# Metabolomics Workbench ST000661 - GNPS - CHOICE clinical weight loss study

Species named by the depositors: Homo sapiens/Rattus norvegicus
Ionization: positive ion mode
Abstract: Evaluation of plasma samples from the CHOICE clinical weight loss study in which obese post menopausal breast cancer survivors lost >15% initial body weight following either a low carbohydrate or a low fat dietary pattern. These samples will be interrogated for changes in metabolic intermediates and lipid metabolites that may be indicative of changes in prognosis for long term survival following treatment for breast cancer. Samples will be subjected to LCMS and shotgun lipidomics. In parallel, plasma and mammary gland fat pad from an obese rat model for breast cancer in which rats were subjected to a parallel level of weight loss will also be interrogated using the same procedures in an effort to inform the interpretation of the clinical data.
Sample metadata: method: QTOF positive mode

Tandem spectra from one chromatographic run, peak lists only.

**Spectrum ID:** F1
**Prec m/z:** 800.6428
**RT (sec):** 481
No.|Peak m/z|height
1|184.074|0.046
2|337.275|0.014
3|501.359|0.098
4|503.373|0.075
5|527.373|0.031
6|543.368|0.015
7|544.372|0.042
8|551.505|0.027
9|575.502|0.034
10|601.522|0.040
11|659.597|0.222
12|782.636|0.058
13|783.614|0.115
14|800.647|1.000

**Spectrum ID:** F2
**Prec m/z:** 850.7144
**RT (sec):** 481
No.|Peak m/z|height
1|521.457|1.000
2|533.422|0.480
3|559.439|0.155
4|561.449|0.154
5|587.467|0.182
6|589.489|0.217
7|603.534|0.403
8|615.497|0.712
9|691.552|0.432
10|709.615|0.499
11|791.611|0.223
12|797.671|0.272
13|815.673|0.801
14|832.705|0.190

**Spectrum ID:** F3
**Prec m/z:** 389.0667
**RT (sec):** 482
No.|Peak m/z|height
1|116.969|0.359
2|134.979|0.046
3|195.037|1.000
4|371.056|0.160
5|389.066|0.045

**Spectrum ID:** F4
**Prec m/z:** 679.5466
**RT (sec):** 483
No.|Peak m/z|height
1|379.286|0.723
2|380.288|1.000
3|381.300|0.846
4|382.304|0.978
5|408.321|0.148
6|423.310|0.157
7|467.407|0.120
8|489.399|0.114
9|490.395|0.287
10|492.414|0.272
11|507.408|0.173
12|574.494|0.173
13|602.522|0.970
14|662.540|0.205

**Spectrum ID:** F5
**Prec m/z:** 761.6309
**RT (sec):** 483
No.|Peak m/z|height
1|184.074|0.030
2|259.206|0.046
3|277.217|0.244
4|333.242|0.027
5|467.410|0.692
6|477.359|0.025
7|505.390|0.527
8|533.423|0.185
9|561.451|0.187
10|589.483|0.588
11|617.513|0.025
12|637.509|0.028
13|743.617|0.208
14|761.629|1.000

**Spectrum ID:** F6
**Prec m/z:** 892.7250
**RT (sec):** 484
No.|Peak m/z|height
1|277.217|0.026
2|489.358|0.066
3|491.374|0.027
4|529.390|0.021
5|547.473|0.263
6|561.451|0.118
7|577.448|0.024
8|613.483|0.209
9|629.479|0.040
10|717.569|0.201
11|823.680|0.036
12|841.693|0.137
13|857.685|0.031
14|892.724|1.000

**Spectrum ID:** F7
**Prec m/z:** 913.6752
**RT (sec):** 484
No.|Peak m/z|height
1|275.201|0.069
2|547.474|0.067
3|551.503|0.084
4|552.508|0.160
5|603.531|0.099
6|613.480|0.114
7|631.489|0.079
8|741.563|0.246
9|753.561|1.000
10|767.580|0.322
11|801.586|0.201
12|844.710|0.165
13|862.719|0.124
14|895.725|0.548

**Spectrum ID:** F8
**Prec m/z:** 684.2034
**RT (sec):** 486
No.|Peak m/z|height
1|147.066|0.025
2|207.032|0.036
3|221.084|0.064
4|266.999|0.034
5|281.051|0.052
6|341.019|0.243
7|355.069|0.133
8|379.284|0.057
9|381.300|0.052
10|400.990|0.039
11|407.312|0.034
12|429.090|0.343
13|601.519|0.029
14|684.204|1.000

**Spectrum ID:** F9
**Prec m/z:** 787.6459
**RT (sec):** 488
No.|Peak m/z|height
1|184.074|0.040
2|277.218|0.071
3|493.427|0.255
4|505.390|0.165
5|531.405|0.079
6|533.422|0.035
7|559.445|0.031
8|587.468|0.057
9|589.482|0.035
10|615.500|0.299
11|647.528|0.019
12|687.557|0.018
13|769.637|0.165
14|787.647|1.000

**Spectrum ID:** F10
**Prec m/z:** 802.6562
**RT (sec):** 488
No.|Peak m/z|height
1|184.074|0.137
2|503.373|0.363
3|505.389|0.290
4|522.384|0.016
5|529.389|0.101
6|546.389|0.025
7|546.424|0.015
8|575.506|0.047
9|576.508|0.022
10|601.518|0.090
11|767.616|0.029
12|784.651|0.015
13|785.629|0.201
14|802.668|1.000

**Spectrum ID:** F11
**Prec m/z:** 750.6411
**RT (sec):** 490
No.|Peak m/z|height
1|313.277|0.092
2|390.281|0.060
3|449.327|0.265
4|451.342|0.597
5|453.357|0.218
6|463.344|0.073
7|477.359|1.000
8|505.393|0.080
9|551.503|0.212
10|575.503|0.145
11|577.520|0.174
12|579.537|0.062
13|603.536|0.772
14|733.603|0.438

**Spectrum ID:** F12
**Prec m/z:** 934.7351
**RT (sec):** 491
No.|Peak m/z|height
1|465.359|0.054
2|477.359|0.022
3|491.374|0.063
4|503.374|0.037
5|517.390|0.016
6|523.472|0.030
7|537.379|0.025
8|549.489|0.188
9|573.489|0.138
10|575.505|0.056
11|627.463|0.020
12|865.691|0.040
13|883.701|0.029
14|934.735|1.000

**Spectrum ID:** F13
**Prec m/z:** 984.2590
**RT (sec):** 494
No.|Peak m/z|height
1|281.051|0.056
2|341.018|0.067
3|355.071|0.138
4|356.071|0.070
5|357.068|0.083
6|371.102|0.139
7|372.106|0.071
8|373.100|0.069
9|429.091|0.058
10|431.089|0.043
11|445.123|0.093
12|446.123|0.047
13|447.120|0.064
14|984.258|1.000

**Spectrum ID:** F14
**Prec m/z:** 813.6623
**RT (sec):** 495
No.|Peak m/z|height
1|184.075|0.029
2|277.218|0.032
3|519.442|0.129
4|531.404|0.023
5|533.421|0.083
6|539.449|0.016
7|557.456|0.022
8|595.473|0.024
9|613.483|0.281
10|615.497|0.016
11|633.639|0.019
12|673.541|0.016
13|795.652|0.250
14|813.662|1.000

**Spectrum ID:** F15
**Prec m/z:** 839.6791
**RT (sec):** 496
No.|Peak m/z|height
1|277.218|0.020
2|539.446|0.009
3|545.457|0.076
4|557.457|0.017
5|559.437|0.082
6|595.474|0.016
7|611.468|0.009
8|613.484|0.142
9|656.628|0.015
10|725.569|0.012
11|739.587|0.044
12|780.615|0.038
13|821.666|0.171
14|839.680|1.000

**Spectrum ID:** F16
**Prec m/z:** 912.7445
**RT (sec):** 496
No.|Peak m/z|height
1|275.203|0.016
2|313.278|0.016
3|467.373|0.021
4|491.375|0.029
5|521.385|0.023
6|551.506|0.125
7|587.468|0.037
8|599.504|0.019
9|629.480|0.018
10|630.483|0.033
11|632.495|0.018
12|843.708|0.086
13|894.726|0.125
14|912.740|1.000

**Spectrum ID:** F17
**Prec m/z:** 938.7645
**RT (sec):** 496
No.|Peak m/z|height
1|275.202|0.043
2|467.374|0.046
3|491.374|0.039
4|493.390|0.049
5|577.520|0.313
6|579.527|0.036
7|587.468|0.072
8|613.484|0.081
9|631.492|0.051
10|853.730|0.056
11|869.725|0.295
12|887.731|0.038
13|920.747|0.088
14|938.762|1.000

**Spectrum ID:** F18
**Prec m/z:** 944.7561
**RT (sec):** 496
No.|Peak m/z|height
1|491.374|0.081
2|577.520|0.038
3|599.505|0.245
4|613.484|0.251
5|615.496|0.032
6|629.479|0.067
7|645.474|0.040
8|769.597|0.088
9|779.621|0.033
10|875.714|0.050
11|893.725|0.163
12|909.716|0.068
13|927.728|0.041
14|944.754|1.000

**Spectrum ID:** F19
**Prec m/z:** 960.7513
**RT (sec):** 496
No.|Peak m/z|height
1|337.276|0.072
2|491.375|0.270
3|503.374|0.176
4|517.390|0.068
5|537.380|0.067
6|551.395|0.061
7|575.505|0.517
8|599.505|0.362
9|601.520|0.064
10|629.479|0.052
11|653.478|0.075
12|891.708|0.102
13|909.718|0.074
14|960.751|1.000

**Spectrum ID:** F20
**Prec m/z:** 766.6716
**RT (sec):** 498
No.|Peak m/z|height
1|464.347|0.037
2|465.355|0.058
3|466.360|0.048
4|467.373|0.534
5|475.345|0.039
6|492.382|0.069
7|493.389|1.000
8|521.422|0.049
9|551.503|0.077
10|577.520|0.496
11|604.531|0.050
12|605.544|0.062
13|625.517|0.058
14|749.626|0.125

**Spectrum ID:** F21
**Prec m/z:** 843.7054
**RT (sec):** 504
No.|Peak m/z|height
1|184.075|0.032
2|277.218|0.052
3|544.408|0.023
4|549.489|0.239
5|561.451|0.155
6|587.468|0.222
7|589.485|0.126
8|615.499|0.208
9|645.636|0.021
10|663.653|0.023
11|719.587|0.022
12|825.701|0.151
13|826.662|0.043
14|843.708|1.000

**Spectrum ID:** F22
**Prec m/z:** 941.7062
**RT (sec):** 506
No.|Peak m/z|height
1|769.597|0.080
2|781.597|0.562
3|795.610|0.186
4|829.616|0.077
5|853.614|0.021
6|881.702|0.047
7|923.758|0.020
8|941.714|1.000

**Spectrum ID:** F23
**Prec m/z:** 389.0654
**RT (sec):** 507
No.|Peak m/z|height
1|116.970|0.370
2|134.980|0.049
3|195.037|1.000
4|371.055|0.170
5|389.064|0.047

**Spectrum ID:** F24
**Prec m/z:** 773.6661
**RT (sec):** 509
No.|Peak m/z|height
1|243.212|0.042
2|261.223|0.162
3|317.249|0.037
4|489.398|0.029
5|491.368|0.031
6|493.385|0.019
7|495.442|0.268
8|517.393|0.044
9|517.426|0.192
10|545.458|0.091
11|573.488|0.215
12|601.518|0.042
13|755.657|0.141
14|773.660|1.000

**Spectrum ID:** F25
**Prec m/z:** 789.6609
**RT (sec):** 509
No.|Peak m/z|height
1|184.073|0.025
2|259.207|0.042
3|277.217|0.189
4|333.244|0.021
5|495.442|0.651
6|505.391|0.100
7|533.422|0.474
8|561.449|0.235
9|589.483|0.516
10|617.514|0.101
11|665.535|0.037
12|771.650|0.173
13|789.661|1.000

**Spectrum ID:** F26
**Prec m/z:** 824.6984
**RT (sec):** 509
No.|Peak m/z|height
1|261.223|0.122
2|277.218|0.200
3|495.443|1.000
4|505.388|0.131
5|517.427|0.157
6|533.422|0.480
7|561.453|0.227
8|573.489|0.175
9|589.484|0.518
10|771.649|0.127
11|773.666|0.336
12|789.661|0.254
13|806.687|0.146
14|824.694|0.922

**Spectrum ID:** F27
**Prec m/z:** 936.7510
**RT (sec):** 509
No.|Peak m/z|height
1|313.275|0.077
2|467.375|0.251
3|479.375|0.164
4|491.375|0.258
5|493.391|0.089
6|503.376|0.266
7|505.390|0.061
8|513.380|0.052
9|517.390|0.085
10|537.380|0.062
11|551.505|0.125
12|575.505|0.690
13|933.771|0.053
14|936.750|1.000

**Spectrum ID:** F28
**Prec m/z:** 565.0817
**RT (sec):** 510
No.|Peak m/z|height
1|116.969|0.051
2|195.037|0.307
3|268.950|0.042
4|310.997|0.073
5|329.008|0.150
6|353.046|0.032
7|371.056|1.000
8|565.084|0.039

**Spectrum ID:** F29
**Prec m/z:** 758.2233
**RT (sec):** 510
No.|Peak m/z|height
1|147.067|0.071
2|207.033|0.058
3|221.086|0.111
4|267.001|0.038
5|281.053|0.519
6|295.105|0.028
7|299.064|0.034
8|326.967|0.067
9|341.020|0.263
10|355.072|0.180
11|415.038|0.178
12|429.091|0.258
13|503.109|0.362
14|758.223|1.000

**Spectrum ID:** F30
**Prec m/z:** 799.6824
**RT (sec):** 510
No.|Peak m/z|height
1|261.223|0.046
2|517.389|0.020
3|517.424|0.047
4|521.457|0.107
5|525.468|0.015
6|543.406|0.016
7|543.440|0.033
8|545.459|0.017
9|571.472|0.041
10|573.489|0.015
11|577.519|0.022
12|599.504|0.140
13|781.670|0.084
14|799.681|1.000

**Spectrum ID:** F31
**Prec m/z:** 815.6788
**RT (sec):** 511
No.|Peak m/z|height
1|184.074|0.076
2|277.217|0.107
3|521.458|0.403
4|533.421|0.206
5|559.436|0.100
6|561.452|0.081
7|587.468|0.123
8|589.483|0.057
9|615.499|0.387
10|675.556|0.026
11|691.552|0.020
12|715.587|0.027
13|797.665|0.217
14|815.678|1.000

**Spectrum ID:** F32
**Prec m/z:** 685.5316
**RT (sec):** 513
No.|Peak m/z|height
1|222.087|0.023
2|239.237|0.018
3|263.236|0.030
4|329.246|0.018
5|342.018|0.024
6|383.315|0.118
7|401.984|0.020
8|405.300|0.027
9|407.317|0.146
10|429.084|0.035
11|429.298|0.024
12|430.090|0.069
13|575.501|0.149
14|685.539|1.000

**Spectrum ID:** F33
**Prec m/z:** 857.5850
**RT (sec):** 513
No.|Peak m/z|height
1|195.038|0.134
2|263.240|0.113
3|265.254|0.118
4|407.317|0.720
5|409.333|0.671
6|547.471|0.079
7|563.503|0.108
8|575.471|0.103
9|601.519|1.000
10|615.502|0.148
11|839.661|0.240
12|839.720|0.160
13|840.678|0.141
14|857.579|0.182

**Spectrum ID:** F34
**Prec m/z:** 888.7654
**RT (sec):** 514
No.|Peak m/z|height
1|545.458|0.448
2|547.472|1.000
3|559.474|0.377
4|561.452|0.339
5|571.437|0.273
6|573.454|0.461
7|597.488|0.683
8|601.521|0.462
9|613.484|0.760
10|825.696|0.404
11|835.682|0.384
12|837.700|0.892
13|853.691|0.860
14|870.724|0.736

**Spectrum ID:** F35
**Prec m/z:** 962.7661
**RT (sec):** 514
No.|Peak m/z|height
1|339.291|0.080
2|491.375|0.282
3|493.390|0.293
4|503.375|0.119
5|505.390|0.109
6|537.380|0.087
7|539.395|0.079
8|551.395|0.079
9|577.520|0.516
10|601.520|0.604
11|655.494|0.089
12|893.725|0.101
13|911.734|0.073
14|962.767|1.000

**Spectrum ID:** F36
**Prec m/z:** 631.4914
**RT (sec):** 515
No.|Peak m/z|height
1|250.255|0.087
2|251.257|0.059
3|262.255|1.000
4|263.258|0.743
5|280.265|0.152
6|281.269|0.110
7|293.213|0.068
8|369.396|0.034
9|601.613|0.075
10|613.612|0.305
11|631.495|0.494

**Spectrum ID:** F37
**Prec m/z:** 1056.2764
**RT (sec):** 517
No.|Peak m/z|height
1|223.066|0.012
2|267.001|0.032
3|281.052|0.053
4|297.083|0.013
5|341.021|0.076
6|355.072|0.234
7|371.103|0.224
8|415.042|0.009
9|429.092|0.123
10|445.121|0.142
11|503.110|0.023
12|519.145|0.016
13|1052.976|0.009
14|1056.280|1.000

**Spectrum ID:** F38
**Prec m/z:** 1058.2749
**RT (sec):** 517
No.|Peak m/z|height
1|341.019|0.048
2|355.071|0.115
3|356.072|0.052
4|357.069|0.042
5|371.104|0.116
6|372.103|0.054
7|373.104|0.058
8|429.088|0.050
9|430.091|0.027
10|431.089|0.033
11|445.121|0.070
12|446.122|0.043
13|447.118|0.042
14|1058.277|1.000

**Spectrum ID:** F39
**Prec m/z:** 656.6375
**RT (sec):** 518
No.|Peak m/z|height
1|183.176|0.042
2|411.349|0.450
3|439.380|1.000
4|467.411|0.494

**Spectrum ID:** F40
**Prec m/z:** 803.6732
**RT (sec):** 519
No.|Peak m/z|height
1|277.218|0.089
2|506.391|0.042
3|509.457|0.368
4|521.394|0.053
5|533.423|0.050
6|547.399|0.045
7|547.435|0.131
8|561.454|0.164
9|575.466|0.173
10|589.483|0.099
11|600.510|0.058
12|603.498|0.060
13|785.664|0.092
14|803.669|1.000

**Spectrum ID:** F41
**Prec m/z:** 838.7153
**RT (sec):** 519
No.|Peak m/z|height
1|277.218|0.063
2|509.457|0.347
3|539.395|0.041
4|547.439|0.075
5|559.477|0.046
6|561.451|0.102
7|575.469|0.117
8|589.482|0.063
9|603.502|0.049
10|658.651|0.072
11|787.682|0.089
12|803.674|0.072
13|820.703|0.047
14|838.708|1.000

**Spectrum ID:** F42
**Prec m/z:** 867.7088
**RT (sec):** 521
No.|Peak m/z|height
1|277.218|0.033
2|539.448|0.017
3|557.458|0.019
4|573.488|0.163
5|585.454|0.015
6|587.469|0.125
7|589.483|0.023
8|595.474|0.025
9|611.468|0.046
10|613.484|0.254
11|727.587|0.026
12|767.619|0.038
13|849.698|0.273
14|867.708|1.000

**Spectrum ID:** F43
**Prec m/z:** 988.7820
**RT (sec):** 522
No.|Peak m/z|height
1|339.291|0.034
2|529.387|0.027
3|531.406|0.025
4|575.505|0.058
5|576.510|0.022
6|577.520|0.151
7|601.520|0.061
8|603.536|0.368
9|653.478|0.021
10|655.495|0.049
11|865.726|0.027
12|919.741|0.067
13|937.747|0.053
14|988.785|1.000

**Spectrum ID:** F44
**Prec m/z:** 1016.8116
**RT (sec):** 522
No.|Peak m/z|height
1|339.291|0.024
2|601.520|0.018
3|603.536|0.170
4|604.541|0.030
5|605.546|0.045
6|665.512|0.017
7|681.510|0.015
8|683.526|0.105
9|893.757|0.022
10|905.758|0.037
11|947.769|0.097
12|965.780|0.083
13|981.775|0.028
14|1016.814|1.000

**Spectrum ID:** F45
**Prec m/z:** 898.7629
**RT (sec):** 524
No.|Peak m/z|height
1|277.217|0.024
2|468.379|0.016
3|551.505|0.023
4|552.508|0.032
5|553.513|0.035
6|590.486|0.021
7|591.490|0.022
8|603.534|0.039
9|604.538|0.059
10|615.500|0.112
11|616.503|0.218
12|784.657|0.016
13|880.750|0.082
14|898.759|1.000

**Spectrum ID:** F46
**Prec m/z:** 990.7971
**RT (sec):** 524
No.|Peak m/z|height
1|339.289|0.029
2|345.243|0.025
3|577.520|0.250
4|603.534|0.072
5|604.537|0.057
6|605.548|0.138
7|655.493|0.020
8|657.508|0.095
9|683.524|0.106
10|867.743|0.041
11|879.741|0.061
12|921.753|0.152
13|939.763|0.106
14|990.796|1.000

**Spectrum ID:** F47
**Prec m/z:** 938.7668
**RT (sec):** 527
No.|Peak m/z|height
1|313.275|0.057
2|339.291|0.046
3|467.375|0.265
4|479.375|0.097
5|493.391|0.294
6|505.391|0.169
7|513.380|0.069
8|519.406|0.045
9|527.396|0.058
10|539.396|0.110
11|553.411|0.072
12|577.521|0.612
13|812.664|0.049
14|938.767|1.000

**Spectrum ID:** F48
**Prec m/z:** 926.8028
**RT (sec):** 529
No.|Peak m/z|height
1|275.202|0.096
2|337.276|0.093
3|549.489|0.113
4|565.522|0.176
5|573.487|0.112
6|577.519|0.115
7|599.503|0.782
8|611.466|0.358
9|629.477|1.000
10|795.619|0.219
11|875.712|0.106
12|891.709|0.572
13|908.736|0.214
14|909.714|0.392

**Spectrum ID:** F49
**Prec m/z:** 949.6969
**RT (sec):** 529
No.|Peak m/z|height
1|493.390|0.206
2|494.392|0.204
3|603.535|0.549
4|604.539|1.000
5|613.485|0.117
6|614.486|0.209
7|615.500|0.422
8|616.503|0.728
9|618.519|0.126
10|632.497|0.147
11|773.631|0.128
12|774.634|0.523
13|880.749|0.150
14|898.758|0.623

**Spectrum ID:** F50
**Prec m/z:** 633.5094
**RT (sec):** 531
No.|Peak m/z|height
1|252.269|0.084
2|253.273|0.064
3|264.269|1.000
4|265.273|0.721
5|282.280|0.120
6|283.283|0.098
7|369.391|0.039
8|603.629|0.074
9|615.497|0.054
10|615.626|0.269
11|633.509|0.301

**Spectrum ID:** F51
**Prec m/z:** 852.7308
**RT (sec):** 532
No.|Peak m/z|height
1|261.222|0.055
2|277.217|0.105
3|523.473|0.657
4|533.421|0.042
5|545.458|0.134
6|561.452|0.393
7|573.488|0.116
8|589.484|0.371
9|783.685|0.050
10|799.683|0.081
11|801.698|0.205
12|817.693|0.153
13|834.718|0.102
14|852.721|1.000

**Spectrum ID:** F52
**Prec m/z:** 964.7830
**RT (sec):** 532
No.|Peak m/z|height
1|339.290|0.048
2|491.373|0.068
3|493.389|0.288
4|495.405|0.056
5|503.373|0.047
6|505.389|0.057
7|519.404|0.039
8|539.394|0.090
9|553.411|0.082
10|577.519|0.075
11|579.534|0.087
12|603.535|0.448
13|838.677|0.047
14|964.781|1.000

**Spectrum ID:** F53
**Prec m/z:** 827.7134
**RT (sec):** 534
No.|Peak m/z|height
1|243.212|0.013
2|261.222|0.048
3|313.276|0.009
4|317.249|0.013
5|497.437|0.010
6|525.467|0.013
7|545.458|0.045
8|549.488|0.115
9|571.473|0.095
10|573.488|0.044
11|599.505|0.116
12|809.703|0.083
13|825.092|0.011
14|827.714|1.000

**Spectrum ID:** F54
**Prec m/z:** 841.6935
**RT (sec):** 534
No.|Peak m/z|height
1|277.218|0.306
2|351.261|0.042
3|547.473|0.526
4|549.483|0.105
5|559.434|0.084
6|561.451|0.519
7|571.480|0.042
8|585.462|0.208
9|589.485|0.064
10|599.500|0.086
11|601.517|0.044
12|613.483|1.000
13|823.704|0.121
14|827.713|0.052

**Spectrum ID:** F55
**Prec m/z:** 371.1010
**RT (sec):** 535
No.|Peak m/z|height
1|73.050|0.121
2|116.969|0.606
3|134.978|0.071
4|184.858|0.068
5|195.037|1.000
6|250.970|0.141
7|267.001|0.579
8|268.954|0.211
9|281.055|0.075
10|310.999|0.194
11|329.008|0.216
12|353.046|0.096
13|355.072|0.675
14|371.102|0.283

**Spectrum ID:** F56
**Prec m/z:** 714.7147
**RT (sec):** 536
No.|Peak m/z|height
1|151.070|0.024
2|264.272|0.173
3|346.339|0.037
4|364.361|0.205
5|366.275|0.019
6|369.338|0.029
7|432.282|0.021
8|441.349|0.020
9|457.330|0.043
10|573.484|0.060
11|614.624|0.062
12|696.572|0.053
13|714.716|1.000

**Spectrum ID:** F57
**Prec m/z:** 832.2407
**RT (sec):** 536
No.|Peak m/z|height
1|147.066|0.028
2|207.033|0.028
3|221.085|0.104
4|267.000|0.051
5|281.053|0.199
6|326.967|0.023
7|341.019|0.084
8|355.072|0.569
9|400.986|0.027
10|415.039|0.076
11|429.091|0.095
12|503.109|0.089
13|577.125|0.046
14|832.243|1.000

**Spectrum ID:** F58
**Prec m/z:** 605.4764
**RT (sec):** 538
No.|Peak m/z|height
1|275.206|0.015
2|293.213|0.221
3|605.480|1.000

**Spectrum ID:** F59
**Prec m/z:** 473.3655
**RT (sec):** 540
No.|Peak m/z|height
1|116.972|0.074
2|121.102|0.036
3|131.090|0.016
4|134.981|0.024
5|173.136|0.018
6|193.125|0.014
7|195.036|0.197
8|237.084|0.292
9|277.220|0.029
10|279.095|0.061
11|399.323|0.065
12|399.343|0.021
13|417.336|0.075
14|473.362|1.000

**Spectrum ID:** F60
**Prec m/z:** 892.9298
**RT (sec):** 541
No.|Peak m/z|height
1|261.222|0.089
2|277.217|0.148
3|559.472|0.147
4|563.504|1.000
5|575.468|0.409
6|589.484|0.150
7|599.503|0.191
8|601.482|0.201
9|615.499|0.542
10|757.629|0.074
11|839.711|0.194
12|841.728|0.521
13|857.723|0.446
14|874.751|0.197
